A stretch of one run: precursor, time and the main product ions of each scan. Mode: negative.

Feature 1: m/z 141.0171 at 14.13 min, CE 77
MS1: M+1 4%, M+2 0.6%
59.0140 (1000)

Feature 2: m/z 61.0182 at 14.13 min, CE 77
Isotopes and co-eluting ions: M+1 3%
61.0182 (1000)

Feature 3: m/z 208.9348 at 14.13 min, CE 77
75.8478 (1000) 173.3829 (977) 144.9734 (930) 84.0866 (907) 191.7666 (878)

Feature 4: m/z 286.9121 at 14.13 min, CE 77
232.9251 (1000) 214.9153 (286) 63.5602 (229) 105.9530 (205) 106.5316 (186) 87.2613 (170)

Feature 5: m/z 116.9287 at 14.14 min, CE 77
116.9288 (1000) 99.9259 (365) 73.0297 (134) 70.0997 (24) 70.0261 (22) 57.9416 (20)

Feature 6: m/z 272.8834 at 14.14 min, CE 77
116.9287 (1000) 99.9258 (463) 272.8846 (101) 87.7980 (59) 78.7885 (48) 52.8121 (45) 88.7626 (45)

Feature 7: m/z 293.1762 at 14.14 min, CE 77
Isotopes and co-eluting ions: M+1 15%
221.1556 (1000) 220.1484 (641) 236.1065 (554) 220.1704 (115) 71.0140 (105) 203.8721 (98) 141.8750 (96)

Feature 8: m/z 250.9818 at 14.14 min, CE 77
67.8795 (1000) 214.1140 (767) 107.1429 (724) 176.0032 (698)

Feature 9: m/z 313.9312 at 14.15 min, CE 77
61.9883 (1000) 51.0695 (143) 157.0353 (141) 66.9152 (135) 124.9091 (134)

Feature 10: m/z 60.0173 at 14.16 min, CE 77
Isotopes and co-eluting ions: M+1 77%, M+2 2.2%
60.0173 (1000)

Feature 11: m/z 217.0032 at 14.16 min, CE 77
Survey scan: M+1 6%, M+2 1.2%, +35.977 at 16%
59.0139 (1000) 174.9923 (282) 217.0039 (56) 114.0323 (46)

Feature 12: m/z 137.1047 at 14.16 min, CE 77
137.1049 (1000) 99.9263 (452) 119.0176 (297) 94.9813 (184) 74.0240 (153) 132.9891 (130)

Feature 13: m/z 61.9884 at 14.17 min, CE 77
61.9885 (1000) 45.9935 (69)

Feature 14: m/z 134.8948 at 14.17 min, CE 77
134.8949 (1000) 99.9262 (122) 117.0069 (21) 52.0052 (17)

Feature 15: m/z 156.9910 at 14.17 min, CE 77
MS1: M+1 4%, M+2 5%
59.0140 (1000) 143.2164 (110) 72.8534 (93) 58.4138 (90) 69.2838 (90) 108.8234 (89) 86.4687 (87) 41.2516 (86)

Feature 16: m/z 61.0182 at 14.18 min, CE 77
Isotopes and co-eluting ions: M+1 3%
61.0182 (1000) 60.9932 (5)

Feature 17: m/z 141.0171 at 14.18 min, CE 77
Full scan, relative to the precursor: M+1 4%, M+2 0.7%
59.0139 (1000)

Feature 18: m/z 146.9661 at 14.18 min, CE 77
61.9885 (1000) 87.0091 (51) 76.1387 (50) 81.4779 (47) 131.8074 (46) 45.0128 (46)

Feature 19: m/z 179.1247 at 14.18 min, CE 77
136.0996 (1000) 78.9592 (76) 88.9937 (50) 134.0901 (46) 130.9238 (46) 171.8565 (45)

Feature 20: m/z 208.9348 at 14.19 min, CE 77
80.9630 (1000) 94.4983 (980) 61.5306 (924) 119.9512 (895)

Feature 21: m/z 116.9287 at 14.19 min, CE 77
116.9287 (1000) 99.9260 (279) 73.0295 (161)

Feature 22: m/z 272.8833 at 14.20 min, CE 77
116.9286 (1000) 99.9259 (327) 272.8850 (119) 222.1818 (67)

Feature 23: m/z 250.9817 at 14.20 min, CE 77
88.5619 (1000) 80.6673 (924) 89.1882 (904) 71.9844 (851) 140.4377 (812)

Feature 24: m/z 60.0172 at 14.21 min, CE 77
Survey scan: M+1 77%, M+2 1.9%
60.0173 (1000)

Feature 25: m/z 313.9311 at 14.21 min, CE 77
61.9884 (1000) 275.6317 (185) 54.2126 (177) 158.3971 (170) 133.2024 (168)

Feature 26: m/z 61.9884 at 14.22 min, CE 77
61.9884 (1000) 45.9935 (69)

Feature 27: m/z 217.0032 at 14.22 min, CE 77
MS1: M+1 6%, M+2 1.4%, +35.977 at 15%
59.0139 (1000) 174.9922 (257) 217.0015 (63) 87.9878 (52)

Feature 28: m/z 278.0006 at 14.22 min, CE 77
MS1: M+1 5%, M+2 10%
61.9883 (1000) 208.6812 (926) 99.7413 (803) 138.7841 (792) 91.7204 (788) 65.1311 (773)

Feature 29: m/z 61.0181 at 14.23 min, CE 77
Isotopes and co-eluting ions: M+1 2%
61.0181 (1000)

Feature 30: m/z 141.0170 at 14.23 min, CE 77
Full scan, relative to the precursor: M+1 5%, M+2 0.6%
59.0139 (1000)

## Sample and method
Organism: Escherichia coli
Instrument: Thermo Orbitrap Exploris 240
Preparation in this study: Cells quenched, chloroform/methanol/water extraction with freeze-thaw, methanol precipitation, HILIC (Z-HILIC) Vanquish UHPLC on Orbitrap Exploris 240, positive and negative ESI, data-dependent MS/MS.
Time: 2 h
Strain: clinical isolate
Treatment: untreated growth control
Material: bacterial cell pellet
This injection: timepoint: 2h
Title: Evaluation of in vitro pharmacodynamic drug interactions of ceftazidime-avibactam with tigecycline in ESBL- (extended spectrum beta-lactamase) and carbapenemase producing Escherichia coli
